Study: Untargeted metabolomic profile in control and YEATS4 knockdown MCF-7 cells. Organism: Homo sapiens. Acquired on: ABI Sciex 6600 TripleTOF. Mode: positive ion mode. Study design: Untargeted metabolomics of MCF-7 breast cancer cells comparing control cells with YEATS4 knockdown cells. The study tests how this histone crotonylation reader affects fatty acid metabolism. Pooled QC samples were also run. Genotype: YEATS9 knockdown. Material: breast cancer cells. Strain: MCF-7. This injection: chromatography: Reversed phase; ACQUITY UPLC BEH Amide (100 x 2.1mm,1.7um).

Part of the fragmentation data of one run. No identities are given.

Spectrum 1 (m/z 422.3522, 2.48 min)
- intense [50-100%]: 422.3534
- moderate [15-50%]: 85.0303, 86.1002, 136.0654, 386.3534
- faint [0-15%]: 57.0373, 60.0849, 85.9880, 125.0049, 135.0869, 166.0647, 179.1100, 184.0870, 243.0937

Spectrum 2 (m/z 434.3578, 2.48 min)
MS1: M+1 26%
- intense [50-100%]: 434.3571
- moderate [15-50%]: 86.0988, 125.0049, 184.0775
- faint [0-15%]: 44.0505, 60.0806, 71.0725, 83.0847, 104.1123, 166.0702, 422.3591

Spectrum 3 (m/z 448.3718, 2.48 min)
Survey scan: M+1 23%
- intense [50-100%]: 434.3571, 448.3752
- moderate [15-50%]: 86.0988, 125.0017, 184.0793
- faint [0-15%]: 60.0827, 67.0553, 81.0705, 85.0290, 136.0638, 147.1205

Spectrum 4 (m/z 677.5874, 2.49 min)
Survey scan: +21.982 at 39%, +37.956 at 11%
- intense [50-100%]: 184.0813
- moderate [15-50%]: 677.5873
- faint [0-15%]: 86.0975, 104.1080, 185.0818

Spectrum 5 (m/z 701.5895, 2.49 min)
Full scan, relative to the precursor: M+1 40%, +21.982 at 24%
- intense [50-100%]: 184.0813
- faint [0-15%]: 701.5858

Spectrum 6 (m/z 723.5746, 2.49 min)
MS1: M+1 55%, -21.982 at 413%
- intense [50-100%]: 184.0813, 664.4852, 701.6044
- faint [0-15%]: 86.0975, 88.0792, 136.8600, 223.2142, 388.8047, 428.1844, 430.4470, 461.8062, 466.3292, 540.5092, 683.5781

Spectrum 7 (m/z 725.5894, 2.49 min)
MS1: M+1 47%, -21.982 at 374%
- intense [50-100%]: 725.5817
- moderate [15-50%]: 666.5010, 723.5767
- faint [0-15%]: 47.9169, 71.0749, 84.9473, 86.1002, 154.0390, 183.1310, 184.0775, 303.7501, 323.8783, 542.5139, 664.4816

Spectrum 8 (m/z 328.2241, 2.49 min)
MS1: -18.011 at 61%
- intense [50-100%]: 136.0654, 138.0596, 254.1574
- moderate [15-50%]: 69.0750, 70.0326, 80.9743, 98.9860, 166.1299, 168.0756, 180.0687, 208.1436, 236.1390, 255.1285, 265.1880

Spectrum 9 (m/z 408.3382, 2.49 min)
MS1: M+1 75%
- intense [50-100%]: 408.3424
- moderate [15-50%]: 60.0806, 86.0975, 125.0002, 126.0456, 136.0589, 180.0705, 184.0793, 323.1554
- faint [0-15%]: 159.0076, 208.0949, 209.1200, 236.2340, 237.0014

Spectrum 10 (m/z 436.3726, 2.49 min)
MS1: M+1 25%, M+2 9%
- intense [50-100%]: 436.3717
- moderate [15-50%]: 125.0017, 184.0793
- faint [0-15%]: 60.0816, 71.0737, 86.0975, 87.1046, 98.9874, 104.1137, 136.0687, 166.0684, 408.3509

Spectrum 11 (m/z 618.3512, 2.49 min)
- intense [50-100%]: 136.0671, 436.3717
- faint [0-15%]: 60.0827, 86.0949, 125.0033, 184.0793, 311.2665, 340.4230, 477.3770

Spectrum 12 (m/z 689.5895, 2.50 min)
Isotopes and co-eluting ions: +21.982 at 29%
- intense [50-100%]: 184.0813
- moderate [15-50%]: 689.5842
- faint [0-15%]: 86.0988, 136.0687, 483.6987, 530.3728, 548.5108

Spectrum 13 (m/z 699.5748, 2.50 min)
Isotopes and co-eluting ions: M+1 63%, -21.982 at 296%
- intense [50-100%]: 699.5697
- moderate [15-50%]: 184.0793, 640.5023
- faint [0-15%]: 86.1002, 134.1330, 136.0687, 140.1530, 146.9893, 155.1415, 163.0253, 203.1476, 387.3208, 516.5023, 697.3857

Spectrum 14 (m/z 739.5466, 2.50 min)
- intense [50-100%]: 680.4622, 699.5809
- moderate [15-50%]: 86.0975, 177.1181, 184.0755, 353.1917, 503.3040, 556.4851, 598.5393, 640.5201
- faint [0-15%]: 160.1581, 162.9536, 164.0174, 183.9688

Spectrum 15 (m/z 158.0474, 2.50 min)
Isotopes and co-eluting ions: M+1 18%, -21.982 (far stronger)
- intense [50-100%]: 130.0692
- moderate [15-50%]: 77.0435, 103.0596
- faint [0-15%]: 42.0388, 42.9144, 49.0225, 57.0755, 74.9339, 98.9818, 107.9047, 128.0495, 131.0728, 138.8351, 143.0831

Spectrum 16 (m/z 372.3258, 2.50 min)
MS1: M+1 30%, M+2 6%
- intense [50-100%]: 85.0290
- faint [0-15%]: 60.0817, 144.1037, 211.2104, 313.2583, 372.3260

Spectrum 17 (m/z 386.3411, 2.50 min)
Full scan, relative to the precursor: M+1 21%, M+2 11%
- intense [50-100%]: 85.0303
- moderate [15-50%]: 60.0817, 386.3425
- faint [0-15%]: 57.0745, 125.1369, 136.0688, 144.1087, 225.2282, 327.2637, 372.3396

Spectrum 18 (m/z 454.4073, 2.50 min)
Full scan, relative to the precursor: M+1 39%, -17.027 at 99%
- intense [50-100%]: 85.0290, 454.4068
- moderate [15-50%]: 436.3513
- faint [0-15%]: 60.0838, 69.0750, 97.1005, 136.0671, 144.1054, 269.1783, 293.2900, 321.2786, 323.2566, 386.3452, 395.3359

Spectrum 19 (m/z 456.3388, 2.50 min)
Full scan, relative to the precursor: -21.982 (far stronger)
- intense [50-100%]: 397.2608
- moderate [15-50%]: 456.3381
- faint [0-15%]: 43.0701, 67.9768, 71.0761, 85.0303, 86.0989, 115.0710, 136.0720, 146.9859, 158.0469, 283.0368, 436.3454, 454.4068

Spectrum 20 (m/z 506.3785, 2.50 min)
- intense [50-100%]: 104.1109
- moderate [15-50%]: 397.2664
- faint [0-15%]: 71.0773, 86.0976, 95.0932, 109.1066, 119.9581, 136.0671, 137.1397, 167.0769, 181.0299, 184.0832, 185.0417, 456.3261

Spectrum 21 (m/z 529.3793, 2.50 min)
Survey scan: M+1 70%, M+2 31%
- intense [50-100%]: 122.0761
- moderate [15-50%]: 408.3085
- faint [0-15%]: 57.0511, 60.0817, 74.0388, 81.0515, 104.1080, 136.0655, 142.0294, 224.2211, 317.1632, 394.3167, 470.2922, 506.3830

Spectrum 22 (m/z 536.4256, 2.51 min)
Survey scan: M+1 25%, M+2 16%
- intense [50-100%]: 281.0613, 536.4296
- moderate [15-50%]: 147.0712, 415.0522
- faint [0-15%]: 73.0469, 86.1015, 104.1137, 122.0761, 184.0851, 221.0882, 223.0673, 341.0302, 408.3085, 503.1245

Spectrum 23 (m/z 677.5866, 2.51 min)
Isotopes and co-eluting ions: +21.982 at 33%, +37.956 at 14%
- intense [50-100%]: 184.0794
- moderate [15-50%]: 677.5876
- faint [0-15%]: 185.0818, 536.4329

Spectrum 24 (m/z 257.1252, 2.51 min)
- intense [50-100%]: 108.0478, 125.0741
- moderate [15-50%]: 123.0594, 150.0620, 167.0878, 257.1213
- faint [0-15%]: 55.0552, 69.0388, 73.0337, 82.0720, 85.0290, 97.0299, 107.0625, 122.0699

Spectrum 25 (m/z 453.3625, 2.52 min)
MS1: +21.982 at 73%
- intense [50-100%]: 435.3537, 453.3589
- faint [0-15%]: 85.0316, 114.0962, 136.0655, 137.0657, 208.1882, 209.1770, 227.1855, 228.1715, 322.2618, 339.2909, 340.2675, 417.3459

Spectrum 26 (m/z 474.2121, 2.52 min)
- intense [50-100%]: 136.0655
- faint [0-15%]: 86.0976, 119.0348, 166.0920, 285.2423, 343.0627, 415.2469, 435.3420, 453.3708, 474.2136

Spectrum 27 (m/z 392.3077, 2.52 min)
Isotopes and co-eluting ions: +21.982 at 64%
- intense [50-100%]: 44.0514
- moderate [15-50%]: 110.0775, 136.0720, 142.0276, 149.0342, 150.0327, 223.7562, 224.0022, 226.1084, 257.1302
- faint [0-15%]: 72.0784, 86.0988, 98.9916, 126.9197

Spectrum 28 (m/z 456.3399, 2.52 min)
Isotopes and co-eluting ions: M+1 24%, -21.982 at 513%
- intense [50-100%]: 397.2634
- moderate [15-50%]: 86.0975, 456.3440
- faint [0-15%]: 146.9910

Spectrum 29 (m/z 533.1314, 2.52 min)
- intense [50-100%]: 289.0525, 508.3993
- faint [0-15%]: 86.0988, 87.9803, 104.1123, 133.0836, 143.0209, 144.0109, 172.8960, 184.0851, 193.0174, 195.0062, 218.0187, 246.0410

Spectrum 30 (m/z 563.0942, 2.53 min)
- intense [50-100%]: 395.0648, 527.1122
- moderate [15-50%]: 283.0414, 319.0179
- faint [0-15%]: 136.0638, 211.0102, 223.0147, 263.0160, 289.0525, 337.0269, 352.0543, 392.1344, 394.0682, 545.1226
